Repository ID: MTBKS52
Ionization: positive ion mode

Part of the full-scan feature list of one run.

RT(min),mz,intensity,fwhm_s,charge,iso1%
0.70,640.882,3.3e2,3,-,-
0.70,638.885,2.6e2,3,-,-
0.70,642.874,1.8e2,4,-,-
0.70,384.926,1.7e2,3,-,-
0.70,413.880,1.6e2,4,-,-
0.70,383.928,1.3e2,4,-,-
0.70,201.977,1.2e2,4,-,-
0.70,415.876,8.8e1,3,-,-
0.70,527.886,8.4e1,3,-,-
0.70,673.827,6.5e1,3,-,-
0.70,498.905,5.4e1,3,-,-
0.70,112.969,5.1e1,3,-,-
0.71,110.001,7.7e2,4,-,-
0.71,223.988,4.8e2,4,-,-
0.71,182.962,4.0e2,5,-,-
0.71,200.973,3.4e2,4,-,-
0.71,111.010,3.2e2,5,-,-
0.71,112.005,3.0e2,4,-,-
0.71,639.886,2.3e2,3,-,-
0.71,382.930,2.2e2,4,-,-
0.71,225.990,1.7e2,4,1,25
0.71,268.948,1.7e2,3,-,-
0.71,224.992,1.6e2,4,-,-
0.71,184.961,1.6e2,3,-,-
0.71,140.963,1.5e2,5,-,-
0.71,128.021,1.5e2,5,-,-
0.71,151.037,1.4e2,5,-,-
0.71,183.966,1.4e2,4,-,-
0.71,202.973,1.4e2,3,-,-
0.71,671.836,1.2e2,3,-,-
0.71,254.944,1.2e2,4,-,-
0.71,385.906,1.1e2,3,-,-
0.71,669.838,9.7e1,3,-,-
0.71,524.903,9.4e1,3,-,-
0.71,672.831,9.2e1,2,-,-
0.71,670.837,8.9e1,4,-,-
0.71,526.902,7.9e1,3,-,-
0.71,644.856,6.9e1,4,-,-
0.71,296.944,6.6e1,4,-,-
0.71,525.903,6.2e1,2,-,-
0.71,612.893,6.2e1,3,-,-
0.71,528.887,6.0e1,2,-,-
0.71,100.025,5.4e1,4,-,-
0.71,613.877,5.4e1,2,-,-
0.72,114.989,1.5e2,4,-,-
0.72,213.915,1.4e2,4,-,-
0.72,255.942,7.5e1,4,-,-
0.72,299.899,6.4e1,3,-,-
0.72,452.896,5.4e1,3,-,-
0.72,610.888,5.2e1,3,-,-
0.73,214.915,8.3e1,4,-,-
0.73,231.924,6.6e1,4,-,-
0.75,320.867,5.9e2,2,-,-
0.75,322.867,2.3e2,2,-,-
0.77,1248.404,5.3e1,3,-,-
0.78,528.758,1.4e2,3,-,-
0.78,1082.491,1.0e2,3,-,-
0.78,1166.459,8.2e1,3,-,-
0.78,1284.414,7.7e1,3,-,-
0.78,1368.368,6.9e1,2,-,-
0.78,1282.410,6.6e1,2,-,-
0.78,1388.340,5.7e1,3,-,-
0.78,920.560,5.0e1,2,-,-
0.79,290.844,3.5e3,3,-,-
0.79,542.728,2.1e3,3,1,9
0.79,458.766,1.6e3,3,1,7
0.79,794.615,3.8e2,3,-,-
0.79,626.690,3.8e2,2,-,-
0.79,962.539,3.4e2,3,1,39
0.79,878.577,3.3e2,3,1,25
0.79,1048.500,3.2e2,2,-,-
0.79,796.615,3.1e2,3,-,-
0.79,526.757,3.0e2,4,-,-
0.79,546.728,3.0e2,3,-,-
0.79,712.652,2.8e2,2,-,-
0.79,1132.461,2.6e2,3,1,42
0.79,1046.499,2.5e2,2,1,63
0.79,1130.463,2.2e2,3,-,-
0.79,1216.427,2.0e2,2,-,-
0.79,1300.388,1.7e2,3,-,-
0.79,1468.312,1.4e2,3,-,-
0.79,778.644,1.3e2,4,-,-
0.79,1218.423,1.3e2,3,1,40
0.79,694.680,1.3e2,3,-,-
0.79,1089.478,1.2e2,3,-,-
0.79,376.809,1.2e2,3,-,-
0.79,1552.289,1.2e2,3,-,-
0.79,1298.385,1.1e2,2,-,-
0.79,1032.526,1.0e2,3,-,-
0.79,1215.428,1.0e2,3,-,-
0.79,1136.445,1.0e2,3,-,-
0.79,696.678,9.0e1,3,-,-
0.79,1030.517,8.9e1,4,1,64
0.79,1081.494,8.8e1,2,-,-
0.79,1123.475,8.7e1,3,1,112
0.79,444.796,8.5e1,3,-,-
0.79,780.641,8.5e1,3,-,-
0.79,1208.432,8.0e1,3,-,-
0.79,1636.231,7.4e1,2,-,-
0.79,1250.407,7.4e1,3,-,-
0.79,1292.389,7.0e1,4,-,-
0.79,999.523,6.8e1,2,-,-
0.79,1460.323,6.7e1,2,-,-
0.79,1041.500,6.5e1,2,-,-
0.79,1377.367,6.4e1,3,-,-
0.79,997.531,6.4e1,3,-,-
0.79,1165.455,6.3e1,3,-,-
0.79,956.549,6.3e1,3,-,-
0.79,612.715,5.9e1,3,-,-
0.79,1387.355,5.8e1,3,-,-
0.79,1291.404,5.5e1,2,-,-
0.79,1462.306,5.0e1,2,-,-
0.79,206.880,1.9e3,3,-,-
0.79,292.846,1.3e3,3,-,-
0.79,122.922,1.1e3,4,-,-
0.79,208.886,6.8e2,3,-,-
0.79,374.808,3.0e2,3,-,-
0.79,124.924,2.5e2,3,-,-
0.79,291.851,2.1e2,3,-,-
0.79,294.846,1.7e2,3,-,-
0.79,274.875,1.7e2,3,-,-
0.79,966.543,1.5e2,3,-,-
0.79,1006.516,1.3e2,3,-,-
0.79,207.893,1.1e2,3,-,-
0.79,1038.507,8.6e1,3,-,-
0.79,1342.363,7.5e1,2,1,78
0.79,881.579,7.5e1,2,-,-
0.79,1122.472,7.3e1,3,-,-
0.79,1257.415,7.2e1,3,-,-
0.79,1004.524,7.1e1,3,-,-
0.79,210.885,7.0e1,3,-,-
0.79,1034.514,6.1e1,2,-,-
0.79,1510.293,5.4e1,3,-,-
0.79,1454.333,5.1e1,3,-,-
0.79,1172.453,5.0e1,3,-,-
0.79,1420.333,5.0e1,2,-,-
0.81,114.895,1.1e2,2,-,-
0.82,185.034,4.7e2,2,-,-
0.82,171.016,2.6e2,2,-,-
0.82,212.851,2.3e2,5,-,-
0.82,222.032,1.4e2,2,-,-
0.82,133.063,7.5e1,3,-,-
0.83,348.777,6.4e1,2,-,-
0.84,174.895,1.1e2,4,-,-
0.84,310.830,6.2e1,2,-,-
0.85,130.048,4.3e2,4,1,11
0.86,102.055,1.1e2,3,-,-
0.86,104.070,1.0e2,2,-,-
0.87,147.077,2.8e2,5,-,-
0.87,118.087,5.7e1,2,-,-
0.88,219.029,1.0e2,4,-,-
0.89,455.116,6.4e2,3,1,25
0.89,219.027,1.0e2,4,-,-
0.90,138.054,2.0e2,2,-,-
0.90,249.038,5.5e1,2,-,-
0.92,293.061,8.2e2,2,-,-
0.92,263.016,5.4e2,6,-,-
0.92,116.068,3.9e2,3,-,-
0.93,161.095,7.2e1,4,-,-
0.93,134.045,7.1e1,8,-,-
0.94,705.184,3.6e2,2,-,-
0.94,490.179,2.5e2,4,-,-
0.94,384.079,1.3e2,6,-,-
0.94,707.208,1.1e2,5,-,-
0.94,541.141,1.0e2,5,-,-
0.94,652.229,6.4e1,2,-,-
0.95,543.129,1.2e3,2,1,17
0.95,325.112,7.7e2,2,-,-
0.95,127.039,3.3e2,3,-,-
0.95,335.065,3.2e2,2,-,-
0.95,145.050,2.5e2,3,-,-
0.95,505.175,2.5e2,2,-,-
0.95,685.240,1.7e2,2,1,33
0.95,523.187,1.6e2,2,-,-
0.95,289.093,1.4e2,2,-,-
0.95,361.134,1.3e2,2,-,-
0.95,279.051,5.9e1,4,-,-
0.95,109.030,5.9e1,2,-,-
0.95,1225.367,5.4e1,3,-,-
0.95,259.087,5.2e1,3,-,-
0.95,666.173,5.2e1,2,-,-
0.96,365.105,3.6e2,6,1,17
0.96,343.127,2.7e2,3,-,-
0.96,348.072,2.5e2,3,-,-
0.96,712.192,1.2e2,3,2,52
0.96,525.155,1.2e2,3,-,-
0.96,514.131,9.8e1,4,1,38
0.96,558.086,9.7e1,4,-,-
0.96,541.131,9.5e1,3,2,42
0.96,484.116,9.2e1,3,-,-
0.96,883.257,9.0e1,3,2,67
0.96,696.218,7.3e1,4,2,74
0.96,306.131,6.0e1,2,-,-
0.96,381.066,3.1e3,6,-,-
0.96,382.078,8.8e2,5,-,-
0.96,383.078,7.2e2,5,1,17
0.96,723.197,4.3e2,4,1,30
0.96,738.153,2.4e2,4,1,47
0.96,1065.312,2.0e2,3,1,40
0.96,576.098,1.3e2,4,1,39
0.96,1080.269,7.4e1,3,1,51
0.96,414.051,5.8e1,4,-,-
0.97,396.036,9.9e1,9,-,-
0.97,489.197,9.9e1,5,-,-
0.97,776.118,7.9e1,5,-,-
0.97,837.130,6.8e1,3,-,-
0.97,337.087,5.4e1,3,-,-
0.97,414.043,5.3e1,4,-,-
0.97,542.142,5.0e1,4,-,-
0.99,777.127,6.7e1,6,1,33
1.01,517.008,6.7e1,5,-,-
1.01,460.204,7.2e1,4,1,13
1.02,118.088,6.5e1,6,-,-
1.10,277.032,6.4e1,4,-,-
1.11,185.010,7.2e1,11,-,-
1.12,277.972,9.3e1,7,-,-
1.15,277.029,5.7e1,3,-,-
1.18,276.122,8.1e1,5,-,-
1.28,152.059,8.2e1,3,-,-
1.29,118.087,1.1e2,4,-,-
1.31,348.070,3.4e2,2,-,-
1.31,219.103,6.6e1,4,-,-
1.31,146.092,5.5e1,3,-,-
1.31,261.060,5.2e1,5,-,-
1.34,161.096,5.2e1,3,-,-
1.35,185.008,2.3e2,7,-,-
1.44,150.059,1.3e2,6,-,-
1.45,133.033,7.9e1,4,-,-
1.47,461.976,1.6e2,2,-,-
1.48,169.013,3.1e2,3,-,-
1.48,227.018,2.1e2,3,-,-
1.48,462.981,2.0e2,3,1,24
1.48,242.992,1.9e2,3,1,9
1.48,449.974,1.4e2,2,-,-
1.48,113.024,1.1e2,3,-,-
1.48,125.024,1.0e2,3,-,-
1.48,405.984,1.0e2,3,-,-
1.48,141.021,8.8e1,2,-,-
1.49,322.087,8.2e1,4,2,26
1.49,450.980,8.1e1,3,-,-
1.49,143.036,7.5e1,5,-,-
1.49,228.049,6.2e1,2,-,-
1.50,129.019,1.8e2,5,-,-
1.50,337.592,1.5e2,3,-,-
1.50,338.092,1.2e2,3,2,24
1.51,393.982,3.7e2,3,1,16
1.51,438.982,2.7e2,3,-,-
1.51,139.003,2.1e2,4,-,-
1.51,111.008,8.4e1,5,-,-
1.51,157.016,6.2e1,5,-,-
1.51,230.991,5.3e1,4,-,-
1.51,129.018,2.3e2,4,-,-
1.51,215.017,1.2e2,3,-,-
1.52,155.037,7.1e1,5,1,9
1.59,141.962,7.0e1,10,-,-
1.61,130.051,6.4e1,6,-,-
1.65,228.970,5.5e1,6,-,-
1.74,158.963,6.9e1,17,-,-
1.82,141.962,7.1e1,11,-,-
1.83,322.084,1.6e2,3,1,21
1.83,330.062,9.7e1,3,-,-
1.83,643.174,5.8e1,5,1,19
1.85,113.035,1.9e2,3,-,-
1.89,307.078,1.0e2,4,-,-
1.89,136.076,1.8e2,3,-,-
1.89,147.045,7.1e1,3,-,-
1.89,183.085,6.7e1,2,-,-
1.89,613.158,6.3e1,5,-,-
1.90,101.024,1.5e2,4,-,-
1.90,407.996,1.4e2,3,-,-
1.90,307.082,1.3e2,4,2,23
1.90,346.055,1.2e2,3,-,-
1.90,189.957,8.0e1,3,-,-
1.91,289.975,1.2e2,3,-,-
1.97,132.101,2.5e2,3,-,-
1.97,348.071,1.8e2,3,-,-
2.00,269.109,5.3e2,3,1,14
2.00,136.061,4.5e2,3,1,9
2.05,132.100,4.2e2,3,-,-
2.05,133.106,6.2e1,3,-,-
2.06,152.058,1.1e2,2,-,-
2.11,141.961,6.0e1,22,-,-
2.17,229.156,6.8e1,3,-,-
2.23,128.951,5.3e1,10,-,-
2.36,128.953,6.2e1,39,-,-
2.44,305.122,1.8e2,3,1,8
2.44,141.961,6.1e1,29,-,-
2.57,120.079,5.0e2,4,1,13
2.57,167.091,9.5e1,3,-,-
2.71,128.953,5.8e1,13,-,-
2.72,441.149,1.8e2,2,-,-
2.75,219.136,9.1e1,3,-,-
2.80,259.046,6.8e1,2,-,-
2.82,141.962,5.0e1,6,-,-
2.88,259.044,9.2e1,4,-,-
2.88,219.054,8.5e1,4,-,-
2.94,319.138,2.1e2,4,1,14
2.99,141.962,5.2e1,36,-,-
3.12,235.146,2.2e2,3,1,20
3.16,128.954,6.1e1,14,-,-
3.22,188.068,6.3e2,3,-,-
3.22,205.098,2.4e2,3,1,14
3.23,189.077,7.8e1,3,-,-
3.23,593.196,5.3e1,3,-,-
3.25,483.048,7.1e1,3,-,-
3.25,353.090,5.6e1,3,-,-
3.25,406.133,5.2e1,2,-,-
3.37,231.171,9.1e1,3,-,-
3.39,177.055,3.7e2,4,1,17
3.39,409.075,1.3e2,3,-,-
3.39,386.085,9.8e1,3,1,23
3.58,177.056,1.5e2,4,-,-
3.63,581.147,1.9e3,3,1,31
3.63,603.136,6.8e1,4,-,-
3.69,128.953,5.8e1,37,-,-
3.70,611.161,2.2e2,3,1,23
3.72,655.188,1.3e2,3,-,-
3.75,581.152,4.0e2,4,1,31
3.81,581.140,5.7e3,5,-,-
3.81,582.153,2.3e3,6,1,28
3.81,563.140,1.1e2,5,1,34
3.81,1161.302,9.0e1,3,-,-
3.81,1214.213,8.2e1,5,1,104
3.81,607.603,8.0e1,5,2,106
3.82,603.131,1.6e2,5,1,34
3.82,580.139,1.4e2,6,-,-
3.82,613.140,1.2e2,5,1,28
3.82,634.060,8.0e1,3,-,-
3.82,1183.278,5.6e1,5,-,-
3.83,635.072,6.4e1,5,-,-
3.85,680.071,7.5e1,5,-,-
3.85,681.074,5.4e1,3,-,-
3.89,130.966,5.7e1,8,-,-
3.91,565.152,2.5e3,3,1,32
3.92,587.135,7.7e1,3,1,39
3.92,463.175,6.8e1,3,1,27
3.93,209.155,1.3e2,3,-,-
3.94,633.143,9.3e1,3,1,30
3.95,611.158,3.0e3,3,1,32
3.95,664.076,9.2e1,3,-,-
3.95,665.081,7.8e1,3,-,-
3.96,449.111,6.0e1,3,-,-
3.99,757.212,5.1e1,3,-,-
4.00,565.154,8.8e2,3,1,29
4.03,595.163,7.0e1,4,1,48
4.08,618.067,1.2e2,5,-,-
4.08,619.069,8.8e1,4,-,-
4.08,569.170,5.3e1,5,-,-
4.08,565.131,6.4e3,3,-,-
4.08,566.156,3.5e3,5,1,32
4.08,547.144,3.3e2,3,1,28
4.08,587.138,2.4e2,4,1,37
4.08,1182.217,1.8e2,4,1,70
4.08,1183.215,1.6e2,3,1,50
4.08,1129.304,1.5e2,3,1,62
4.08,1694.468,9.7e1,4,1,66
4.08,592.110,9.1e1,4,1,50
4.08,568.657,5.0e1,5,-,-
4.09,1151.285,1.3e2,4,1,53
4.09,664.074,9.8e1,5,-,-
4.10,591.612,6.1e1,4,-,-
4.12,665.079,8.8e1,4,-,-
4.14,471.093,8.6e1,3,-,-
4.14,1035.238,5.1e1,4,-,-
4.14,450.109,1.1e3,3,1,27
4.14,431.099,1.4e2,3,-,-
4.14,548.022,6.7e1,4,-,-
4.14,950.114,6.1e1,2,-,-
4.14,951.130,5.9e1,2,-,-
4.14,503.030,5.7e1,3,-,-
4.15,448.098,1.9e2,4,-,-
4.18,547.138,9.1e1,5,-,-
4.19,625.178,7.4e1,3,1,20
4.25,463.118,2.3e3,4,1,33
4.25,445.113,2.9e2,3,-,-
4.25,462.118,1.3e2,2,-,-
4.26,485.103,9.8e1,4,1,36
4.28,236.182,3.2e2,3,-,-
4.29,235.175,9.7e2,3,-,-
4.30,596.172,3.5e3,4,1,33
4.30,648.078,2.8e2,4,-,-
4.30,617.148,2.4e2,5,-,-
4.30,649.083,2.3e2,4,1,38
4.30,1242.241,1.8e2,3,1,86
4.30,651.090,7.5e1,4,-,-
4.30,1212.308,6.2e1,4,1,52
4.31,433.114,3.6e2,3,-,-
4.35,480.222,1.6e2,4,1,32
4.37,579.169,2.3e2,3,1,20
4.38,239.130,1.1e2,3,-,-
4.39,741.214,5.7e1,4,-,-
4.41,565.154,1.9e2,4,1,30
4.41,179.071,1.4e2,3,1,15
4.41,757.197,1.4e3,3,1,37
4.41,395.095,1.3e2,3,-,-
4.41,105.033,6.6e1,3,-,-
4.42,771.204,5.9e1,3,-,-
4.43,655.184,7.4e1,3,1,33
4.44,625.174,3.8e3,3,1,33
4.44,787.207,1.8e3,3,1,37
